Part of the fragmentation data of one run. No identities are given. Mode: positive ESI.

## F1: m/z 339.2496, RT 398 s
131.026|11 / 136.933|8 / 147.119|13 / 163.155|8 / 169.101|8 / 211.101|11 / 223.148|10 / 231.108|8 / 233.167|9 / 238.148|8 / 247.122|9 / 247.747|11 / 265.169|9 / 296.155|8 / 302.071|8 / 317.160|8 / 337.237|13 / 339.249|100

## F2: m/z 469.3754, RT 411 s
98.983|6 / 155.012|5 / 225.225|4 / 246.183|100 / 247.186|16 / 264.194|7 / 299.258|46 / 300.262|5 / 325.275|3

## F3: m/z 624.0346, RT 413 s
477.989|4 / 540.006|11 / 558.016|4 / 622.030|100

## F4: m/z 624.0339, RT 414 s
475.993|3 / 477.988|5 / 540.006|11 / 558.016|3 / 622.030|100

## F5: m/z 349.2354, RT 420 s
91.054|10 / 123.059|7 / 127.040|7 / 132.078|9 / 137.063|7 / 143.999|7 / 167.079|8 / 176.145|8 / 177.098|8 / 186.003|7 / 194.107|8 / 211.161|10 / 239.067|10 / 311.186|8 / 325.203|8 / 329.202|7 / 331.975|9 / 349.233|100

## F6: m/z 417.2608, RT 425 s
99.084|9 / 109.102|7 / 115.037|10 / 131.088|6 / 175.114|7 / 190.165|6 / 256.253|6 / 271.247|6 / 311.048|7 / 311.193|11 / 315.228|16 / 316.239|11 / 329.198|8 / 332.098|7 / 345.183|8 / 378.197|6 / 415.298|16 / 417.261|100

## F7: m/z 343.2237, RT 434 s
95.084|10 / 107.049|12 / 120.092|12 / 128.061|11 / 131.048|17 / 136.051|9 / 141.997|11 / 144.089|12 / 154.949|11 / 162.062|12 / 167.085|15 / 194.149|9 / 223.073|13 / 253.124|10 / 292.182|15 / 318.896|11 / 341.181|10 / 343.226|100

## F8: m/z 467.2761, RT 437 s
95.085|11 / 98.984|20 / 123.118|18 / 149.101|11 / 149.130|13 / 155.011|97 / 159.113|11 / 180.186|10 / 184.073|10 / 189.129|10 / 216.074|11 / 230.048|11 / 239.231|11 / 279.098|10 / 296.292|20 / 313.271|91 / 327.289|100 / 328.290|24

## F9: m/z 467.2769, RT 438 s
98.983|22 / 119.083|21 / 147.115|24 / 149.098|26 / 155.011|100 / 161.132|25 / 173.023|16 / 173.134|24 / 175.149|23 / 177.170|15 / 187.148|30 / 229.052|20 / 251.178|16 / 296.290|18 / 313.274|60 / 314.275|26 / 327.290|95 / 328.295|28

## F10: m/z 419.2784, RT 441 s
94.077|6 / 97.101|6 / 105.072|8 / 121.102|6 / 140.036|7 / 156.080|6 / 185.130|6 / 199.125|7 / 259.132|7 / 271.216|6 / 318.252|8 / 319.356|11 / 327.189|6 / 335.194|12 / 359.258|16 / 367.202|7 / 401.272|6 / 419.279|100

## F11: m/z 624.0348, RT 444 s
477.990|5 / 540.006|12 / 558.017|4 / 622.031|100

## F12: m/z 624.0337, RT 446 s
477.990|5 / 540.006|12 / 558.017|4 / 622.031|100

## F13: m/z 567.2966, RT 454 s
165.091|17 / 166.093|3 / 231.070|2 / 241.987|2 / 254.974|2 / 261.131|2 / 283.225|3 / 293.210|2 / 317.205|2 / 427.357|4 / 479.242|2 / 493.239|2 / 494.262|2 / 508.282|6 / 538.290|2 / 539.264|3 / 552.275|3 / 567.296|100

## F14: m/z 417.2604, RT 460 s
107.084|8 / 109.099|12 / 147.120|9 / 161.132|12 / 163.147|13 / 267.114|9 / 283.120|8 / 303.232|8 / 315.230|14 / 340.252|9 / 354.249|9 / 357.238|26 / 358.249|11 / 359.288|9 / 362.102|9 / 397.238|9 / 415.253|35 / 417.261|100

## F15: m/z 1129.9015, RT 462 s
149.132|3 / 195.138|3 / 249.184|3 / 323.273|5 / 341.284|13 / 342.287|4 / 359.295|100 / 360.298|28

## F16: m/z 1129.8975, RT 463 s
163.147|3 / 177.162|3 / 195.137|4 / 209.153|3 / 245.225|4 / 263.199|3 / 323.272|7 / 341.283|15 / 342.286|4 / 359.294|100 / 360.296|25 / 361.300|4

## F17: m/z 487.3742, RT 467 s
153.090|5 / 164.085|5 / 180.962|6 / 189.169|6 / 247.128|7 / 265.128|6 / 275.146|7 / 275.216|6 / 288.222|6 / 313.274|7 / 347.194|6 / 421.271|7 / 425.272|5 / 433.275|6 / 469.365|6 / 485.321|11 / 485.355|14 / 487.375|100

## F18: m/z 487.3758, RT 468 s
119.083|7 / 127.086|9 / 136.928|11 / 151.123|8 / 161.136|9 / 165.088|8 / 177.032|7 / 203.181|10 / 243.187|7 / 275.174|8 / 289.144|8 / 340.203|8 / 393.081|8 / 407.125|8 / 426.254|8 / 465.216|9 / 485.323|15 / 487.373|100

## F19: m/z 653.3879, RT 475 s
201.022|2 / 319.223|3 / 320.226|2 / 351.247|3 / 353.165|3 / 354.172|4 / 355.172|4 / 375.253|7 / 376.247|2 / 420.223|2 / 431.262|2 / 567.277|2 / 595.381|7 / 596.390|2 / 598.370|2 / 650.455|3 / 651.453|2 / 653.388|100

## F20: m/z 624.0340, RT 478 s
477.990|4 / 540.007|11 / 558.017|4 / 622.031|100

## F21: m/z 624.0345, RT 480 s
477.990|5 / 540.007|12 / 558.016|4 / 622.031|100

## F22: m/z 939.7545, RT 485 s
339.221|18 / 340.224|3 / 357.232|28 / 358.236|5 / 375.243|9 / 639.488|100 / 640.491|33 / 641.493|7

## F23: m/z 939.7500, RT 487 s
339.220|19 / 340.223|4 / 357.230|34 / 358.233|7 / 375.240|13 / 639.485|100 / 640.487|39 / 641.490|9

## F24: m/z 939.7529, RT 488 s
339.221|18 / 340.224|3 / 357.232|31 / 358.234|8 / 375.242|11 / 639.487|100 / 640.489|36 / 641.491|9

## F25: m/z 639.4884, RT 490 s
321.212|36 / 322.216|7 / 323.257|10 / 337.274|14 / 339.222|82 / 339.272|4 / 340.226|18 / 341.226|4 / 357.232|100 / 358.235|17 / 375.243|31 / 376.249|12 / 380.250|3 / 639.487|28

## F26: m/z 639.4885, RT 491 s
135.116|4 / 321.212|27 / 322.214|8 / 323.254|8 / 323.297|5 / 337.273|12 / 339.222|100 / 340.226|20 / 341.221|5 / 357.233|89 / 358.236|24 / 375.243|35 / 376.245|9 / 639.487|23

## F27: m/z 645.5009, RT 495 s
135.116|5 / 147.113|4 / 265.252|3 / 343.220|17 / 344.222|3 / 345.237|100 / 346.240|22 / 347.248|6 / 361.225|3 / 363.245|3 / 643.492|3

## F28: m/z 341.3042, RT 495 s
97.065|4 / 101.062|3 / 119.083|3 / 121.100|5 / 133.103|3 / 135.115|6 / 199.063|5 / 303.207|3 / 321.209|54 / 322.209|11 / 337.199|3 / 339.219|100

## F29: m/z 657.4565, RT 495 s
185.010|29 / 189.006|28 / 199.026|39 / 215.057|31 / 271.083|42 / 299.114|68 / 321.241|40 / 337.175|25 / 339.182|70 / 340.181|30 / 341.180|30 / 355.186|72 / 357.191|46 / 359.188|19 / 359.254|100 / 360.257|28 / 373.187|45 / 657.452|19

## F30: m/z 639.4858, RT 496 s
321.210|34 / 323.255|8 / 337.205|15 / 337.269|11 / 338.208|6 / 339.221|100 / 340.223|18 / 343.221|59 / 344.224|6 / 355.215|33 / 357.230|91 / 358.235|20 / 373.227|35 / 374.228|6 / 375.243|33 / 376.245|6 / 637.469|10 / 639.484|26

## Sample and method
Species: Homo sapiens
Instrument: maXis
Sample: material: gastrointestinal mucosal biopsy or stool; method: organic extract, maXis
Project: Human dataset
